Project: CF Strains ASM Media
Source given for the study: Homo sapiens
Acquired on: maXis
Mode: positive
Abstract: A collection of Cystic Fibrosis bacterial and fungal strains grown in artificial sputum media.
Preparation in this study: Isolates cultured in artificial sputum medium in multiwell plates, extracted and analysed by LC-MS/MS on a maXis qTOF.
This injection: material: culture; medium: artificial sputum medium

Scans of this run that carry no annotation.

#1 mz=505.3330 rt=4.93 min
(133.097) 13
(139.014) 13
(149.011) 13
(159.018) 15
(167.082) 15
(183.099) 14
(213.049) 16
(230.108) 14
(281.211) 16
(319.131) 13
(380.085) 15
(387.202) 18
(400.962) 13
(505.336) 100

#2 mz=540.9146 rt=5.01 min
(151.012) 19
(153.000) 57
(198.993) 17
(210.066) 22
(352.949) 100
(353.953) 20
(354.945) 89
(355.942) 25
(379.034) 82
(380.034) 46
(381.031) 58
(444.924) 21
(445.919) 19
(540.913) 87

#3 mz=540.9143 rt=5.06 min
(152.999) 29
(200.954) 13
(202.952) 14
(210.067) 46
(352.947) 68
(353.951) 16
(354.945) 47
(379.033) 85
(380.036) 12
(381.031) 100
(382.034) 26
(444.928) 16
(538.916) 16
(540.914) 25

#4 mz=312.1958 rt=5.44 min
(159.066) 47
(160.070) 23
(184.074) 100
(185.083) 18
(196.073) 15
(196.121) 19
(199.091) 15
(201.077) 16
(205.076) 19
(207.091) 23
(210.091) 18
(223.098) 23
(233.071) 26
(251.078) 24

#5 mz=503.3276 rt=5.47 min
(74.021) 7
(131.003) 8
(140.087) 7
(160.071) 8
(160.944) 8
(162.058) 9
(244.170) 97
(245.171) 35
(250.079) 6
(260.165) 100
(261.166) 17
(288.899) 6
(330.141) 6
(386.049) 8

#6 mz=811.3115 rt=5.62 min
(184.078) 9
(229.117) 8
(252.167) 6
(277.208) 7
(285.225) 7
(297.165) 7
(409.165) 12
(425.135) 100
(426.141) 35
(427.146) 19
(471.766) 8
(496.817) 6
(610.112) 6
(661.324) 7

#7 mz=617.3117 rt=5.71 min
(111.045) 31
(166.992) 25
(174.997) 29
(225.929) 26
(228.134) 26
(315.107) 77
(325.198) 39
(333.947) 27
(382.153) 25
(471.251) 34
(475.992) 35
(503.239) 30
(540.006) 58
(617.311) 100

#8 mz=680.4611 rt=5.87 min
(145.024) 33
(149.011) 26
(263.182) 25
(324.290) 24
(421.266) 24
(438.319) 28
(456.711) 28
(492.140) 29
(562.956) 31
(598.594) 30
(618.092) 35
(622.020) 27
(666.610) 25
(680.462) 100

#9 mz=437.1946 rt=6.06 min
(85.025) 4
(99.045) 4
(162.099) 4
(173.133) 4
(289.008) 4
(307.012) 7
(309.000) 4
(323.021) 6
(323.064) 3
(335.121) 4
(336.998) 7
(337.996) 4
(427.298) 4
(437.195) 100

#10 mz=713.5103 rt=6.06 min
(280.265) 5
(282.278) 26
(283.285) 7
(297.289) 11
(299.306) 100
(300.308) 17

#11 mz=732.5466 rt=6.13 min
(117.091) 48
(175.133) 38
(214.121) 16
(233.177) 21
(234.178) 16
(251.183) 16
(351.795) 15
(362.880) 15
(437.195) 100
(438.201) 29
(591.534) 19
(592.559) 19
(593.551) 16
(732.556) 23

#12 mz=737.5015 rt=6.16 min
(104.101) 11
(118.093) 9
(168.008) 7
(312.139) 7
(323.307) 23
(325.322) 7
(344.031) 8
(370.045) 8
(398.089) 8
(437.191) 88
(438.193) 33
(644.011) 18
(735.852) 8
(737.503) 100

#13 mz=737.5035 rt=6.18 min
(151.002) 12
(157.123) 13
(176.140) 14
(306.275) 13
(323.302) 61
(324.305) 12
(342.653) 14
(437.192) 58
(438.186) 25
(439.204) 12
(534.819) 12
(644.022) 12
(645.020) 12
(737.500) 100

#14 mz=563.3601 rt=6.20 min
(158.960) 9
(199.181) 12
(260.162) 12
(272.204) 11
(273.204) 17
(288.197) 9
(292.166) 17
(293.174) 14
(294.181) 100
(296.123) 12
(304.695) 13
(341.865) 9
(438.189) 10
(484.328) 10

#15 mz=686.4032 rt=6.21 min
(169.017) 11
(193.123) 13
(235.778) 10
(269.850) 14
(270.183) 100
(272.201) 86
(273.202) 33
(274.928) 10
(275.027) 10
(282.993) 10
(304.949) 11
(360.999) 13
(415.241) 11
(549.481) 11

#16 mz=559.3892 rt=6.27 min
(162.058) 8
(189.948) 5
(243.254) 5
(270.184) 55
(271.189) 12
(272.023) 4
(272.200) 93
(273.205) 27
(274.207) 6
(287.802) 4
(288.196) 100
(289.199) 23
(290.201) 7
(468.980) 5

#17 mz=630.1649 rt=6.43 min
(63.052) 11
(121.032) 14
(194.083) 10
(309.028) 10
(317.071) 10
(325.329) 11
(372.163) 10
(462.148) 11
(463.170) 15
(490.210) 9
(504.196) 16
(521.151) 10
(571.165) 11
(630.164) 100

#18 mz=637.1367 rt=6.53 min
(260.167) 100
(261.169) 30
(276.929) 63
(294.938) 28
(300.001) 23
(321.006) 28
(333.988) 32
(415.115) 37
(492.116) 28
(534.092) 25
(536.088) 56
(537.090) 56
(538.090) 35
(637.142) 35

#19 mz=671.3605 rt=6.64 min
(85.028) 10
(145.057) 11
(184.070) 12
(294.948) 10
(315.105) 68
(315.147) 11
(379.246) 60
(380.247) 13
(400.990) 10
(475.217) 20
(523.215) 11
(525.302) 43
(526.309) 14
(671.358) 100

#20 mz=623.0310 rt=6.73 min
(228.900) 12
(291.938) 12
(393.971) 17
(413.983) 17
(415.973) 13
(455.979) 16
(475.995) 22
(477.989) 35
(521.134) 15
(540.009) 62
(541.010) 13
(558.012) 37
(621.417) 14
(623.031) 100

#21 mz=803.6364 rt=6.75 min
(184.072) 30
(194.945) 8
(310.312) 15
(325.320) 14
(327.336) 100
(328.336) 19
(328.369) 9
(329.379) 8
(344.119) 9
(350.327) 11
(357.153) 8
(417.183) 10
(521.266) 14
(746.333) 8

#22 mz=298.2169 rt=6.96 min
(111.042) 12
(130.065) 12
(159.067) 93
(160.071) 12
(168.081) 13
(169.089) 12
(172.076) 45
(177.044) 12
(184.076) 86
(185.081) 100
(186.089) 32
(198.091) 21
(199.098) 20
(298.217) 80

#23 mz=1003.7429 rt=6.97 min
(153.127) 6
(171.137) 10
(201.071) 5
(293.121) 6
(326.819) 4
(346.113) 4
(353.352) 100
(354.356) 20
(355.356) 11
(559.257) 8
(673.376) 7
(705.313) 5
(706.311) 4

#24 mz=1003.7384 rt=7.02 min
(129.053) 13
(189.157) 14
(325.232) 11
(327.333) 14
(353.351) 100
(354.349) 32
(378.091) 12
(513.301) 34
(514.304) 14
(526.357) 12
(559.254) 11
(587.430) 13
(689.346) 24
(937.226) 12

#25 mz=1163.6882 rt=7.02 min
(171.145) 17
(190.148) 11
(258.120) 18
(293.130) 18
(294.139) 11
(345.265) 13
(353.347) 11
(359.276) 28
(513.303) 72
(515.340) 14
(659.193) 11
(673.252) 11
(673.376) 100
(674.381) 44

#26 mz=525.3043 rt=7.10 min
(82.068) 9
(153.130) 16
(183.098) 77
(188.071) 10
(211.132) 13
(278.729) 9
(329.158) 28
(330.158) 12
(331.156) 10
(376.331) 11
(379.243) 33
(421.222) 12
(437.266) 10
(525.305) 100

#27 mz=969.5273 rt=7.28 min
(111.040) 19
(129.054) 13
(147.067) 21
(161.131) 20
(171.137) 63
(179.143) 31
(189.148) 30
(197.150) 25
(239.090) 20
(275.112) 26
(293.122) 100
(294.126) 23
(385.292) 14
(439.176) 19

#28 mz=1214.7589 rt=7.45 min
(171.064) 29
(171.135) 8
(189.076) 71
(257.103) 9
(275.113) 13
(317.126) 11
(335.134) 22
(341.271) 8
(359.278) 33
(360.282) 10
(527.316) 8
(710.432) 9
(715.387) 100
(716.392) 13

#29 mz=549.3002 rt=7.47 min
(104.989) 28
(105.992) 12
(117.017) 10
(139.082) 12
(149.010) 10
(209.041) 12
(233.111) 17
(324.666) 11
(353.134) 12
(379.170) 100
(380.171) 23
(381.177) 14
(546.494) 11
(547.401) 11

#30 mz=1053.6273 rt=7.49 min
(199.167) 9
(323.313) 8
(379.170) 18
(394.279) 8
(527.316) 13
(543.286) 12
(544.293) 10
(545.291) 12
(548.536) 9
(549.300) 100
(550.300) 29
(550.367) 15
(551.314) 12
(715.365) 9
